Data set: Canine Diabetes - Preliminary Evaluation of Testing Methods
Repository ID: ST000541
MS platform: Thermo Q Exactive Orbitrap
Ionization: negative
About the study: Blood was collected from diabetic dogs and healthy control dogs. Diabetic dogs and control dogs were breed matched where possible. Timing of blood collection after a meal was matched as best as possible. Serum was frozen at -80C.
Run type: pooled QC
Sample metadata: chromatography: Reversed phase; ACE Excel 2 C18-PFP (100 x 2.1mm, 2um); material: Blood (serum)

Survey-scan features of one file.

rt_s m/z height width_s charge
563 93.007 9.3e4 3 -
565 94.925 4.3e4 11 -
565 98.024 6.6e4 7 -
565 88.988 1.3e5 15 -
566 93.007 9.0e4 2 -
566 345.228 3.3e4 2 1
566 226.966 3.3e4 140 -
567 214.145 5.8e4 2 -
568 92.975 3.4e4 19 -
568 92.928 6.9e4 6 -
568 169.087 5.1e4 5 1
568 94.925 4.7e4 45 -
569 104.954 2.0e5 140 -
570 227.092 1.5e5 3 1
570 88.004 5.6e4 3 -
570 98.024 6.1e4 9 -
571 93.007 9.2e4 3 -
572 248.960 2.1e5 140 -
572 93.007 8.4e4 1 -
575 93.007 9.4e4 3 -
575 243.124 7.9e4 2 1
576 197.963 1.2e5 85 1
578 343.212 1.1e5 3 1
579 170.944 9.7e4 140 -
579 158.979 2.0e5 141 -
579 98.024 5.9e4 3 -
581 176.952 4.0e4 141 -
581 199.097 5.4e4 3 1
582 167.129 2.7e5 2 -
582 235.117 3.7e4 2 -
582 159.103 1.7e5 3 1
582 237.113 1.5e5 3 1
582 189.113 7.5e4 15 -
582 93.007 9.2e4 7 -
583 171.103 7.2e4 16 -
583 92.975 3.6e4 70 -
583 92.928 6.5e4 6 -
584 144.046 4.2e4 3 -
584 122.036 1.2e5 1 -
584 136.052 1.1e5 1 -
584 107.036 9.3e4 1 -
584 145.052 9.1e4 4 -
584 98.024 7.9e4 7 -
584 107.025 6.9e4 1 -
584 134.036 6.7e4 1 -
584 163.062 6.6e4 1 -
584 131.036 6.5e4 1 -
584 113.035 6.1e4 1 -
584 148.052 5.8e4 1 -
584 152.047 5.1e4 1 -
584 108.020 4.8e4 1 -
584 140.047 4.7e4 1 -
584 127.051 3.9e4 1 -
584 121.052 3.6e4 1 -
584 149.047 3.5e4 1 -
584 123.020 3.5e4 1 -
584 378.918 5.7e4 139 -
585 90.980 3.5e4 26 -
586 258.916 9.0e4 141 -
587 93.007 9.7e4 3 -
588 92.928 6.4e4 4 -
588 127.076 4.0e4 6 -
590 163.063 6.3e4 2 -
590 136.052 1.2e5 2 -
590 107.025 8.3e4 2 -
590 98.024 8.1e4 7 -
590 113.035 6.0e4 2 -
590 108.020 5.8e4 2 -
590 140.047 5.3e4 2 -
590 107.044 5.0e4 2 -
590 99.020 3.5e4 1 -
591 223.095 8.5e4 2 1
592 93.007 8.9e4 5 -
592 122.036 1.4e5 1 -
592 107.036 1.3e5 1 -
592 145.052 1.0e5 1 -
592 163.063 9.3e4 1 -
592 148.052 6.6e4 1 -
592 152.047 6.5e4 1 -
592 140.047 5.9e4 1 -
592 121.052 4.9e4 1 -
592 127.051 4.5e4 1 -
592 132.057 4.4e4 1 -
592 126.031 3.5e4 1 -
592 156.975 3.5e4 1 -
592 175.062 3.4e4 1 -
592 133.052 3.4e4 1 -
592 121.041 3.3e4 1 -
595 140.047 4.4e4 1 -
596 152.047 4.2e4 2 -
596 343.212 1.6e5 2 1
598 277.024 2.6e5 3 1
598 199.008 2.4e5 4 1
598 97.059 1.0e5 3 1
598 347.125 6.5e4 2 1
598 241.108 1.1e5 2 1
598 271.007 7.9e4 3 -
598 304.082 9.4e4 2 -
599 208.031 5.0e4 3 -
599 225.021 3.5e4 4 -
